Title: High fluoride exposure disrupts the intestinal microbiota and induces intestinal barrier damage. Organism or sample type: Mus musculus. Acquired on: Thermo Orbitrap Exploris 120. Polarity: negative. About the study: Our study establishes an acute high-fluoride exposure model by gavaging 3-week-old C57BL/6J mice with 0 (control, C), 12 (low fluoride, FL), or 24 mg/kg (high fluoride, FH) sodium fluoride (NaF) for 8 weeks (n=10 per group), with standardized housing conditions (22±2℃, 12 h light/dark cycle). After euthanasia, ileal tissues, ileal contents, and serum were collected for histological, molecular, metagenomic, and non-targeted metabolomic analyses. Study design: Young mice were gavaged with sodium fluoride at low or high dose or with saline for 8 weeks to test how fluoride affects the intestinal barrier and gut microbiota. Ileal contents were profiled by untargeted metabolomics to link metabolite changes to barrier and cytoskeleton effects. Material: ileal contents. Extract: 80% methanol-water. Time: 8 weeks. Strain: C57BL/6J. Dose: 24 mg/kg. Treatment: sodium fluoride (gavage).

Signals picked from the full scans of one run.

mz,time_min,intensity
442.295,6.07,2.0e6
347.170,6.07,1.6e6
442.189,6.07,7.9e5
370.175,6.07,5.6e5
384.274,6.07,5.2e5
250.144,6.08,8.5e5
480.309,6.08,1.9e6
91.004,6.08,1.6e6
388.147,6.08,5.2e5
98.939,6.09,2.6e6
369.173,6.09,2.1e6
486.286,6.09,5.7e5
403.285,6.10,9.9e5
485.282,6.10,1.6e6
249.149,6.10,5.8e5
395.291,6.12,1.1e6
399.183,6.12,9.1e5
461.326,6.13,6.2e5
568.361,6.13,7.4e5
476.277,6.14,1.7e6
753.566,6.14,5.9e5
521.288,6.14,1.1e6
489.277,6.14,8.3e5
553.225,6.15,1.4e6
907.608,6.15,9.3e5
614.142,6.15,6.9e5
583.457,6.15,3.1e6
98.939,6.15,2.4e6
336.254,6.15,7.1e5
579.389,6.16,6.1e5
683.382,6.16,5.6e5
697.489,6.16,5.3e5
234.819,6.16,1.4e6
236.817,6.16,5.0e5
455.316,6.17,3.9e6
555.242,6.17,8.6e5
98.939,6.17,2.6e6
433.331,6.19,6.2e5
358.251,6.19,5.7e5
479.337,6.19,2.1e6
439.251,6.19,7.1e5
580.234,6.21,1.6e6
548.296,6.21,5.0e5
471.347,6.21,2.0e6
451.327,6.21,5.1e5
607.384,6.22,1.8e6
609.400,6.24,8.7e5
295.227,6.24,1.1e6
98.939,6.25,2.9e6
443.246,6.25,5.9e5
98.939,6.27,2.9e6
610.541,6.27,6.0e5
521.332,6.27,6.4e5
640.291,6.28,9.3e5
668.286,6.28,5.6e5
595.384,6.29,8.0e5
558.333,6.29,5.4e5
469.332,6.30,1.3e6
271.227,6.30,3.8e6
100.936,6.31,8.5e5
567.332,6.31,8.0e5
98.939,6.33,3.0e6
477.342,6.33,2.7e6
467.315,6.33,1.1e6
863.664,6.33,5.8e5
549.273,6.33,5.6e5
405.300,6.34,7.2e5
621.400,6.35,2.8e6
424.285,6.35,1.5e6
430.332,6.36,7.5e5
623.451,6.36,7.3e5
401.142,6.36,9.0e5
443.300,6.37,7.9e5
521.332,6.37,7.3e5
356.186,6.38,1.8e6
444.311,6.38,1.4e6
479.337,6.38,1.0e6
433.331,6.38,9.1e5
469.309,6.38,5.5e5
389.244,6.41,6.8e5
471.310,6.41,5.7e5
464.314,6.41,5.4e5
98.939,6.42,3.4e6
453.194,6.42,1.3e6
465.267,6.42,6.5e5
117.928,6.42,3.2e6
374.269,6.43,5.5e5
112.985,6.43,1.8e6
117.928,6.44,3.6e6
100.929,6.44,7.1e5
611.407,6.44,1.3e6
439.285,6.44,7.3e5
396.116,6.44,5.8e5
862.661,6.44,1.1e6
621.436,6.45,3.5e6
473.290,6.45,2.0e6
699.483,6.45,9.0e5
701.498,6.46,1.6e6
609.472,6.46,1.3e6
351.202,6.47,2.5e6
363.202,6.47,4.0e6
547.348,6.47,1.7e6
619.278,6.47,5.7e5
455.316,6.49,3.4e6
501.321,6.49,2.9e6
555.241,6.49,6.9e5
911.639,6.49,6.3e5
523.303,6.50,7.3e5
396.347,6.50,5.4e5
623.415,6.51,4.3e6
371.152,6.51,2.4e6
116.921,6.51,1.1e6
339.214,6.51,7.1e5
723.340,6.51,5.3e5
98.939,6.52,3.3e6
285.243,6.52,1.7e6
473.326,6.52,9.0e5
474.302,6.53,5.7e5
400.285,6.54,1.0e6
100.929,6.54,5.7e5
116.921,6.55,1.3e6
466.329,6.55,6.4e5
327.126,6.56,2.1e6
377.141,6.56,5.1e5
98.939,6.56,4.3e6
427.157,6.56,1.6e6
153.868,6.56,1.0e6
155.865,6.57,7.3e5
117.928,6.62,2.5e6
701.498,6.62,3.0e6
450.300,6.62,5.1e5
297.243,6.63,1.1e6
100.929,6.64,5.7e5
579.389,6.64,7.8e5
339.232,6.65,2.9e6
526.226,6.67,3.2e6
462.277,6.67,1.1e6
353.142,6.67,1.1e6
703.514,6.67,1.0e6
427.215,6.68,1.5e6
494.288,6.68,5.9e5
328.293,6.68,3.2e6
117.928,6.69,2.5e6
395.277,6.69,5.1e5
100.929,6.69,5.3e5
403.157,6.70,5.5e5
117.928,6.72,2.3e6
392.316,6.73,1.8e6
433.261,6.75,6.4e5
591.266,6.79,7.5e5
554.336,6.79,1.3e6
135.894,6.80,3.9e6
132.900,6.80,1.6e6
616.205,6.80,1.5e6
402.162,6.80,1.5e6
137.892,6.80,1.2e6
444.105,6.80,1.1e6
446.102,6.80,1.1e6
672.450,6.80,1.0e6
590.493,6.80,9.1e5
100.926,6.80,7.0e5
341.141,6.80,5.3e5
427.215,6.81,8.4e5
404.159,6.81,6.1e5
690.579,6.81,5.8e5
620.481,6.81,5.1e5
778.567,6.81,2.6e6
398.131,6.81,1.3e6
453.230,6.81,7.7e5
440.073,6.81,7.0e5
442.070,6.81,5.7e5
571.257,6.82,3.1e6
591.462,6.82,2.2e6
860.682,6.82,7.8e5
459.331,6.82,6.8e5
605.441,6.82,6.2e5
192.928,6.82,5.7e5
467.328,6.82,5.4e5
498.292,6.82,5.0e5
285.243,6.82,3.9e6
100.929,6.82,1.6e6
426.300,6.82,1.1e6
609.276,6.82,1.0e6
271.227,6.82,1.0e6
646.426,6.82,9.2e5
479.319,6.82,9.1e5
466.165,6.82,8.3e5
513.288,6.82,7.5e5
427.379,6.82,6.8e5
525.325,6.82,6.5e5
311.222,6.82,5.8e5
118.927,6.82,3.7e6
458.294,6.82,3.5e6
397.368,6.82,2.7e6
165.019,6.82,1.9e6
279.232,6.82,1.7e6
779.570,6.82,1.5e6
230.053,6.82,1.4e6
217.853,6.82,1.4e6
630.509,6.82,1.1e6
297.152,6.82,9.7e5
84.939,6.82,8.8e5
817.501,6.82,8.5e5
463.287,6.82,7.8e5
377.272,6.82,7.0e5
100.907,6.82,6.5e5
672.576,6.82,6.2e5
477.304,6.82,6.1e5
539.144,6.82,6.1e5
568.331,6.82,6.0e5
433.235,6.82,5.8e5
886.661,6.82,5.6e5
409.235,6.82,5.6e5
600.520,6.83,3.7e6
339.199,6.83,2.9e6
890.690,6.83,2.3e6
283.264,6.83,1.6e6
616.494,6.83,1.3e6
187.047,6.83,1.2e6
483.276,6.83,1.1e6
453.284,6.83,8.8e5
650.457,6.83,7.9e5
232.931,6.83,7.1e5
414.300,6.83,6.6e5
443.294,6.83,5.2e5
588.465,6.83,4.0e6
888.676,6.83,3.7e6
476.277,6.83,3.3e6
608.525,6.83,3.2e6
700.608,6.83,2.4e6
616.460,6.83,1.8e6
726.624,6.83,1.8e6
824.512,6.83,1.8e6
479.277,6.83,1.6e6
194.905,6.83,1.5e6
102.938,6.83,1.4e6
113.926,6.83,1.3e6
738.506,6.83,1.3e6
388.252,6.83,1.2e6
742.619,6.83,1.2e6
614.536,6.83,1.2e6
630.476,6.83,1.2e6
846.666,6.83,7.7e5
459.277,6.83,7.4e5
474.362,6.83,7.1e5
437.266,6.83,6.8e5
100.959,6.83,6.5e5
589.445,6.83,6.3e5
557.457,6.83,6.0e5
214.859,6.83,6.0e5
311.201,6.83,5.7e5
419.256,6.83,5.6e5
684.613,6.83,5.3e5
411.383,6.84,2.2e6
574.451,6.84,1.8e6
402.231,6.84,1.5e6
452.277,6.84,1.3e6
582.509,6.84,1.3e6
470.197,6.84,1.3e6
728.639,6.84,1.2e6
602.481,6.84,1.2e6
602.445,6.84,1.1e6
876.676,6.84,8.9e5
187.941,6.84,8.7e5
865.501,6.84,7.1e5
559.472,6.84,7.1e5
395.316,6.84,7.0e5
714.624,6.84,6.6e5
487.326,6.84,5.9e5
505.425,6.84,5.5e5
100.938,6.84,2.0e6
654.509,6.84,1.3e6
834.630,6.84,1.1e6
473.282,6.84,1.1e6
891.695,6.84,1.1e6
497.292,6.84,9.3e5
586.504,6.84,6.4e5
401.289,6.84,6.0e5
511.308,6.84,5.2e5
431.316,6.85,2.8e6
557.296,6.85,9.2e5
452.316,6.85,7.0e5
455.209,6.85,3.0e6
128.928,6.85,2.0e6
470.264,6.85,1.3e6
475.342,6.85,1.0e6
764.522,6.85,8.7e5
118.933,6.86,1.2e6
116.934,6.86,9.7e5
549.524,6.86,6.4e5
391.261,6.86,3.2e6
592.465,6.86,1.0e6
405.313,6.86,1.0e6
716.595,6.86,5.6e5
724.457,6.87,2.1e6
99.926,6.87,1.8e6
133.923,6.87,1.0e6
297.243,6.87,7.8e5
481.298,6.87,5.8e5
591.493,6.87,5.1e5
541.446,6.87,2.5e6
365.245,6.87,2.1e6
427.199,6.87,1.4e6
469.262,6.88,3.7e6
598.497,6.88,1.5e6
835.634,6.88,8.0e5
572.481,6.88,7.8e5
644.481,6.88,7.8e5
604.506,6.88,6.7e5
655.441,6.88,5.2e5
590.492,6.89,1.1e6
680.455,6.89,9.8e5
690.580,6.89,9.4e5
529.119,6.89,9.3e5
593.405,6.89,8.7e5
341.142,6.89,8.2e5
412.288,6.89,6.4e5
441.230,6.89,6.2e5
354.300,6.89,5.3e5
100.929,6.90,1.2e6
549.363,6.90,8.8e5
144.916,6.90,8.6e5
654.440,6.90,6.2e5
100.960,6.91,5.7e5
144.931,6.91,8.3e5
373.197,6.91,6.6e5
396.224,6.92,1.1e6
703.572,6.92,5.2e5
402.162,6.93,5.8e5
433.153,6.93,1.5e6
117.928,6.94,2.8e6
100.930,6.94,6.9e5
195.810,6.94,1.3e6
701.498,6.96,1.3e6
199.805,6.96,8.1e5
100.929,6.96,7.4e5
102.938,6.97,5.8e5
201.859,6.98,5.4e5
100.930,6.98,5.2e5
234.819,6.98,9.4e5
244.848,6.98,6.4e5
200.858,6.99,2.6e6
100.929,6.99,6.5e5
117.928,6.99,2.5e6
409.204,7.00,1.5e6
100.929,7.01,7.0e5
455.246,7.02,1.4e6
667.387,7.02,6.7e5
603.440,7.02,6.2e5
102.938,7.02,5.2e5
616.515,7.03,1.1e6
395.352,7.04,1.2e6
402.300,7.04,2.9e6
502.226,7.04,7.4e5
100.929,7.04,6.4e5
688.445,7.06,6.9e5
100.930,7.07,5.7e5
312.835,7.10,2.9e6
379.321,7.10,2.8e6
407.246,7.10,1.3e6
625.523,7.11,5.8e5
696.450,7.11,7.8e5
624.520,7.13,1.4e6
368.316,7.13,5.7e5
117.928,7.13,2.1e6
417.313,7.15,5.9e5
449.324,7.16,1.2e6
100.929,7.18,6.2e5
481.262,7.18,4.0e6
528.241,7.19,2.4e6
496.303,7.19,6.0e5
299.258,7.23,3.5e6
284.841,7.23,6.1e5
399.183,7.23,5.3e5
98.939,7.23,3.5e6
117.928,7.25,2.5e6
132.868,7.27,8.3e5
439.251,7.28,6.9e5
100.929,7.28,1.1e6
425.235,7.28,8.7e5
453.266,7.28,5.6e5
409.204,7.28,5.2e5
494.257,7.29,6.9e5
623.499,7.30,1.8e6
533.291,7.30,6.9e5
100.939,7.30,5.7e5
112.985,7.30,3.8e6
411.220,7.30,1.6e6
728.639,7.30,7.2e5
630.477,7.30,5.1e5
394.332,7.31,1.6e6
614.491,7.31,7.0e5
690.579,7.31,6.0e5
443.246,7.31,4.3e6
483.278,7.31,1.7e6
165.019,7.31,1.4e6
635.415,7.31,1.1e6
230.053,7.31,9.7e5
476.277,7.31,8.5e5
266.151,7.31,6.6e5
